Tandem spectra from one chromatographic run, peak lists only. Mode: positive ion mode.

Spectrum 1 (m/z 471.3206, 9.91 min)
strong (>30%): 202.1850 297.1477 302.0468 363.1729 381.8035 415.3018 428.2050 437.2673 467.5432 469.3773 469.4264
medium (5-30%): 379.3125 468.5595

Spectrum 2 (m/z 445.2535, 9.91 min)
strong (>30%): 443.2998 443.3352
medium (5-30%): 143.9263 190.9930 295.1868 313.1883 342.2112 399.2084 399.2430 400.2453 401.2419 427.2507 430.3314 442.2843 442.3926 443.2003

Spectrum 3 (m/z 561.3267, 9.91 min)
strong (>30%): 559.3809 561.3246
medium (5-30%): 84.0448 176.1497 213.9160 222.9762 264.2705 280.1289 282.2798 457.2699 515.3162 536.3672 546.5239 559.5161
weak (<5%): 107.9657 184.8880 232.9801 326.9613 330.8427 393.2169 514.3301 558.4467

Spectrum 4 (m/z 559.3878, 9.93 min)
strong (>30%): 87.0440 126.0631 469.3060 515.3177 516.2498 557.3799
medium (5-30%): 111.1185 117.0933 177.1128 235.1429 251.0446 275.1229 321.1506 333.1491 393.1799 458.2769 498.1126 514.9992 516.5016 520.8333 537.2718 540.3954

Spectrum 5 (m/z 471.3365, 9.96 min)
strong (>30%): 123.0819 162.9185 233.0580 284.2260 304.9732 305.1047 306.1411 337.0897 350.1730 365.1889 400.9989 410.2310 425.3308 427.3184 428.2798 428.9686 468.4175 469.4124

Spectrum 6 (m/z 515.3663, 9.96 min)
strong (>30%): 89.0570 149.1321 167.0703 180.0663 180.8760 190.9056 256.2617 338.8047 412.2606 425.1345 429.2406 435.3557 449.1737 469.8545 471.2885 472.5652 489.7988 497.3483 511.9098 512.3930 512.4870 513.3867

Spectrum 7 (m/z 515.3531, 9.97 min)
strong (>30%): 515.3528
medium (5-30%): 233.1664 240.2721 256.2875 512.4912 513.3373
weak (<5%): 90.9701 146.1035 319.7972 395.2263 454.8388 469.3163 472.0973 473.2905 496.4935

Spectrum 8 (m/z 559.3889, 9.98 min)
strong (>30%): 87.0424 118.9621 125.0924 134.0904 159.1116 177.1302 215.1847 290.8284 326.9827 338.2368 457.2758 501.3588 503.2692 513.3512 515.3260 517.3419 518.9836 552.5341 555.3976 556.9764 557.3622 557.4612

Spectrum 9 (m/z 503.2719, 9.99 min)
strong (>30%): 105.0729 139.0698 139.1116 142.0557 177.1197 212.1060 277.0648 313.1966 332.9744 353.2264 493.5824 501.3418 501.4069
medium (5-30%): 135.1191 260.0716 291.0746 311.2956 415.2280 445.2353 500.0359

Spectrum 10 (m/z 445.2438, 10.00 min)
strong (>30%): 445.2411
medium (5-30%): 443.3002 443.3303
weak (<5%): 84.0444 90.9764 139.0717 228.0131 244.1204 299.1604 306.0233 334.3753 341.2012 353.2156 399.2408 400.2270 442.9721 443.2311

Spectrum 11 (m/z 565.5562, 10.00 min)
strong (>30%): 282.2818 310.3085 311.3180 327.3403 562.3425 565.5613
medium (5-30%): 145.0858 158.9710 226.1114 261.2664 281.2935 283.2790 285.8178 299.3077 307.2983 311.2880 327.1573 328.3429 458.2657 465.1613 532.9578 563.3426

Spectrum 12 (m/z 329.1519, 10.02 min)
strong (>30%): 77.0056 90.9766 103.0372 137.1338 140.0674 158.9607 159.9711 207.1144 235.8971 237.8923 253.9113 283.1595 284.1742 305.9690 312.3272
medium (5-30%): 327.1860 327.3845

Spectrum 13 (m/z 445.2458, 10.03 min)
strong (>30%): 445.2437
medium (5-30%): 107.9688 280.7214 399.2329 443.2960 443.3368
weak (<5%): 90.9776 106.9421 150.1041 190.9912 194.1147 207.1378 232.9821 233.2264 277.0887 278.9175 280.1859 334.1729 335.8573 353.2280 357.2194 400.9023

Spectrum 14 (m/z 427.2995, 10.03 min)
strong (>30%): 427.3018
medium (5-30%): 90.0586 90.9762 165.0897 177.1290 224.1926 379.2753 382.2597 425.2112 425.2985
weak (<5%): 226.9541 370.3639 382.9978 420.2134 425.2657 425.4601

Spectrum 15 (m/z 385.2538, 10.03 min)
strong (>30%): 383.2817 385.2570
medium (5-30%): 84.0532 191.1747 239.0865 251.1014 283.1502 319.0383 338.3433 341.1112 341.1899 341.9520
weak (<5%): 327.2863

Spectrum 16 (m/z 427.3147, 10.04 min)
strong (>30%): 90.9774 97.1036 165.0897 165.1220 255.1026 423.9695 425.2863
medium (5-30%): 178.1248 179.0976 190.9010 190.9745 198.0223 217.2133 221.2278 229.1570 254.9919 260.8906 262.8304 349.2919 380.3118 385.1732 386.9680

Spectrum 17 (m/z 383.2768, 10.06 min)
strong (>30%): 383.2777
medium (5-30%): 87.0437 135.1179 171.0799 172.9798 203.1290 216.9226 279.3022 303.3103 321.1640 338.3419 338.3832 380.4011 381.1983

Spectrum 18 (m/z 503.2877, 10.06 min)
strong (>30%): 503.2816
medium (5-30%): 169.0921 189.1626 221.0322 457.2884 501.3313 501.3727
weak (<5%): 204.1621 237.0471 252.8777 295.0692 311.2973 336.9811 357.1491 358.1963 396.8086 437.1869 447.2901 457.9784 462.9896 471.1653 501.5013

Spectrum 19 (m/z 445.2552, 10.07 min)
strong (>30%): 399.2334 443.3339
medium (5-30%): 107.9603 271.8779 278.0980 300.1263 309.2021 341.1946 371.2308 400.2396 443.2318

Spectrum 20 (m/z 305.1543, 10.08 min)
strong (>30%): 305.1588
medium (5-30%): 80.9467 91.0543 113.0596 125.0986 149.1022 202.0882 246.1070 275.0843 303.1411

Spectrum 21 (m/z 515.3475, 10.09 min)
strong (>30%): 515.3535
medium (5-30%): 256.2595 267.0126
weak (<5%): 83.0843 87.0443 89.0592 270.0623 304.7873 328.2001 390.7685 481.1370 512.1349 512.4120 512.5120 512.5429 513.4872

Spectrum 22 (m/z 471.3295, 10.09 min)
strong (>30%): 471.3290
medium (5-30%): 81.0746 200.8630 469.3069
weak (<5%): 80.9480 180.0759 230.2438 278.8977 301.1434 307.1121 385.3479 405.9957 409.3089 421.7353 427.9793 454.4115 468.3599 468.9834 469.2126 469.4167

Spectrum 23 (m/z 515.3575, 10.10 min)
strong (>30%): 515.3522
medium (5-30%): 469.3164 513.3349
weak (<5%): 84.0454 171.1409 267.7934 289.1534 295.1928 311.2260 345.0042 345.0998 345.2004 378.7281 381.4641 446.9870 480.2653 485.2671 508.0508 509.5207 512.4273 512.5092 512.6541

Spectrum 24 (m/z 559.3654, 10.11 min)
strong (>30%): 86.1095 87.0441 145.0890 147.0823 167.0673 176.1357 261.2035 310.3166 314.9861 315.2997 353.2566 469.3189 470.3072 496.3570 515.3201 516.4799 516.8326 517.3023 536.8652 555.6129 557.4932
medium (5-30%): 203.1821

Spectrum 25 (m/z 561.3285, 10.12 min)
strong (>30%): 559.3806 559.5211 561.3235
medium (5-30%): 158.9635 281.2983 282.2838 334.3400 376.9868 443.6913 457.2902 483.2346 503.2864 505.3376 516.3196 524.4692 533.3446 558.3650 558.4470 559.1799
weak (<5%): 457.2403 558.5257 559.3232

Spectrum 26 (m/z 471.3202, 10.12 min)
strong (>30%): 304.2037 314.3107 468.2831 469.3597
medium (5-30%): 245.1021 307.2226 335.1525 349.2879 449.0158 453.2028 466.4124 468.3597 469.4679

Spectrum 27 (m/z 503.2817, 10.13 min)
strong (>30%): 503.2840
medium (5-30%): 457.2779 501.3446 501.3858
weak (<5%): 80.9491 111.1161 165.0346 221.2024 228.1596 236.0484 237.1142 261.1689 293.7202 333.2861 337.2286 412.1023 427.2328 432.2375 444.9649 458.2709 499.3763 500.3510

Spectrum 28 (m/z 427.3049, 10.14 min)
strong (>30%): 427.3054
medium (5-30%): 90.9765 386.9806 425.1894
weak (<5%): 184.9003 217.1213 240.1527 258.8857 301.1800

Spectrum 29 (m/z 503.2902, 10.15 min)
strong (>30%): 503.2832
medium (5-30%): 457.2888 501.3369
weak (<5%): 168.0327 250.8550 252.0924 260.9920 269.9851 279.0751 335.2185 397.0322 436.9858 445.3892 449.2015 458.2793 466.9608 483.3583 500.9991

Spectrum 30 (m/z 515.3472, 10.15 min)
strong (>30%): 183.1259 192.7815 217.1029 259.2129 281.1455 387.0459 397.8539 469.3190 472.9692 473.2684 475.2153 489.8098 512.3712 512.4982 513.3392
medium (5-30%): 349.2739 467.1811

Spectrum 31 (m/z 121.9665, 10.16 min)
strong (>30%): 121.9663
medium (5-30%): 122.0739 122.0974

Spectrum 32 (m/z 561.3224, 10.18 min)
strong (>30%): 559.3793 561.3234
medium (5-30%): 360.2578 424.1086 515.3217 558.3655 559.3177 559.4703 559.5179
weak (<5%): 167.0662 173.0469 191.8998 204.1315 219.0823 235.2090 310.3000 322.9665 325.2713 457.2224 485.2424 520.7477 529.8887

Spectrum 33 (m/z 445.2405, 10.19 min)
strong (>30%): 445.2420
medium (5-30%): 107.9686 399.2433 426.3062 443.3351
weak (<5%): 87.0377 122.9819 133.0874 149.0197 162.9977 195.0957 280.1207 291.2554 301.0520 318.9890 341.1136 400.8414 430.0808 440.7572 442.3217

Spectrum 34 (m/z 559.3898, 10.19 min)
strong (>30%): 559.3820
medium (5-30%): 87.0426 158.9664 271.0893 457.2755 515.3220 516.3016 516.3613 555.2294
weak (<5%): 99.0783 141.0923 181.1145 185.8885 261.1643 263.1663 311.2956 363.3264 393.2090 458.2747 469.3179 555.5204 556.3706

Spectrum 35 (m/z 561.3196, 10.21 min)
strong (>30%): 559.3817 561.3251
medium (5-30%): 211.0373 282.2801 310.3103 469.3321 515.3209 559.5172
weak (<5%): 99.0794 186.9672 229.0508 285.1305 327.0259 395.0844 473.2623 478.9267 478.9929 516.3191 517.9970 518.3316 520.4052 551.3804

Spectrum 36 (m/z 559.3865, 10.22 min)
strong (>30%): 559.3855
medium (5-30%): 157.1298 198.0874 273.2436 279.1709 330.8595 487.3337 515.3315 516.3171 519.2760 556.4323 556.8768 557.4039
weak (<5%): 189.1694 322.0422 480.8485 518.9839 537.9676 553.3432 556.3558 557.3636 557.5861

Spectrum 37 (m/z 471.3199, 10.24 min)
strong (>30%): 85.1029 112.0372 181.1268 209.1008 237.2645 244.0874 244.2106 244.2980 273.8075 300.9658 301.0019 348.2324 364.9279 369.1488 384.9584 404.9647 409.1741 423.3491 429.1950 468.4391 469.3376

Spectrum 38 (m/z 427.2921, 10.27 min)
strong (>30%): 83.0870 90.9767 191.9031 267.1205 272.9158 319.1862 336.3379 357.1831

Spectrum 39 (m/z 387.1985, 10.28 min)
strong (>30%): 387.2014
medium (5-30%): 123.1205 238.9830 341.1897 385.2567
weak (<5%): 207.1182 216.9243 219.0639 283.1561 285.1659 295.1892 304.2727 312.8107 342.1901 385.3917

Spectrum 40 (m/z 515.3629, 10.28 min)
strong (>30%): 515.3560
medium (5-30%): 284.1777 469.3078 513.5051
weak (<5%): 87.0444 91.9769 133.0904 140.0662 145.0870 172.1160 206.1282 261.1312 273.1983 326.8219 340.1504 346.9987 359.2316 469.3542 475.2756 491.8168 512.5081 513.3353

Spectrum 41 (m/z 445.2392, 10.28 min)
strong (>30%): 443.3406 445.2404
medium (5-30%): 201.1133 236.1891 315.2145 327.3210 341.1949 354.2185 399.2371 401.0185 443.2612
weak (<5%): 177.1142 291.1547 299.1523 375.0211 400.2340 401.2150 403.3270 426.9998 427.3487 441.6771

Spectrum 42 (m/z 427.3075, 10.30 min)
strong (>30%): 427.3022
medium (5-30%): 90.9770 117.9588 165.0842 193.0887 262.9901 304.1613 382.1951 407.1895 425.2842
weak (<5%): 298.9438 336.3197 407.3327

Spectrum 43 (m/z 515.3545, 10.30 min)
strong (>30%): 515.3589
medium (5-30%): 81.0332 213.1064 216.0645 244.1323 256.2597 283.2693 321.2455 336.8186 447.0121 457.0306 467.3353 489.8077 492.1300
weak (<5%): 133.9856 180.1135 344.0968 346.1653 356.2674 387.2365 427.2702 512.5099

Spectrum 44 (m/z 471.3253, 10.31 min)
strong (>30%): 80.9436 84.0437 117.0883 181.1593 301.0036 315.1727 341.1971 343.2269 369.3179 379.3138 390.0962 402.0295 405.9637 423.3733 425.2896 461.5009 466.2070 468.3545 468.4807 469.1807 469.3036 469.4277

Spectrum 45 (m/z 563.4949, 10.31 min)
strong (>30%): 561.3235
medium (5-30%): 95.0887 115.0717 169.1165 282.2759 310.3061 310.3553 311.3170 411.2844 457.2769 516.3268 560.3782 561.2704 561.3813
weak (<5%): 111.1195 123.1168 135.1170 261.7046 264.2405 327.3351 420.3423 495.3977

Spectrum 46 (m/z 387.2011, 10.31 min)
strong (>30%): 385.2566 387.2005
medium (5-30%): 341.1912 385.2901
weak (<5%): 82.9424 104.9924 133.0876 135.1174 168.0730 316.9744 339.3453 340.2322 343.2008 366.9655 385.4035

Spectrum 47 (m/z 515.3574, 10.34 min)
strong (>30%): 515.3518
medium (5-30%): 84.0446 193.1236 513.3304
weak (<5%): 99.1061 115.9638 163.0706 174.9888 277.2205 291.8018 326.8257 411.2619 434.0486 469.3242 489.7929 490.3579 495.3922 513.4255

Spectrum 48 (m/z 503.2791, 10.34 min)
strong (>30%): 503.2821
medium (5-30%): 101.0551 352.6840 437.1962 457.2743 501.3360 501.3775
weak (<5%): 206.9198 229.1582 254.9923 265.1928 266.2846 371.2076 381.3523 458.2829 467.3315 477.9180 500.3648

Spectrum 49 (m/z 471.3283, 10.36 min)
strong (>30%): 471.3268
medium (5-30%): 205.1272 229.2165 231.2136 240.1544 306.1366 306.2812 322.9918 335.1623 344.2263 381.1694 386.9781 400.9742 423.3360 426.2703 436.2401 437.0223 454.2940 468.2335 468.4986 469.3225
weak (<5%): 434.2695

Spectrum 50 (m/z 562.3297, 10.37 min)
strong (>30%): 559.3855 559.5234 562.3273
medium (5-30%): 150.9750 281.1117 282.2806 327.3575 330.8463 457.2658 515.3080 517.3270 559.3151 559.8726 560.0153 560.3762 560.4841 560.5249
weak (<5%): 175.1464 187.0941 310.3069 327.3246 503.1707

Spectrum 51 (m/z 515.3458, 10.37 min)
strong (>30%): 81.0319 89.0620 90.9787 173.1199 198.8811 213.0117 289.7885 313.0935 316.8357 373.1659 397.2028 398.1514 410.4329 414.1253 446.9753 453.9810 490.8148 495.3339 512.3510 512.9853 513.3245 513.4288

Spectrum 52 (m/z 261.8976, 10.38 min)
strong (>30%): 87.0427 134.9129 176.0693 189.0930 228.8920 233.1616 260.1609

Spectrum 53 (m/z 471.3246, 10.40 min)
strong (>30%): 471.3286
medium (5-30%): 135.1181 180.8855 265.9753 333.2093 341.1740 369.2017 464.3724 468.3204 469.3560 469.4185
weak (<5%): 115.0777 189.1562 283.1696 363.1531 432.9843 441.3350 468.2620

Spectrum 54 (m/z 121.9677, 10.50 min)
strong (>30%): 121.9653
medium (5-30%): 99.0051
weak (<5%): 113.9624

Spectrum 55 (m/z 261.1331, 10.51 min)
strong (>30%): 261.1310
medium (5-30%): 138.1015 192.8770 220.8847 228.8999

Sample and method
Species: Homo sapiens
Mass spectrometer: maXis impact HD
Study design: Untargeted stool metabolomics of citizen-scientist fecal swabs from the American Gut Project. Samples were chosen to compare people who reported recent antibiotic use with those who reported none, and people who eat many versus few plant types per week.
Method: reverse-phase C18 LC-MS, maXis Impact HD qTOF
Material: stool (fecal swab)
Extract: 90% ethanol-water
Title: American Gut Phase 1 - Metabolomics
Tags: human, stool, fecal, metabolome
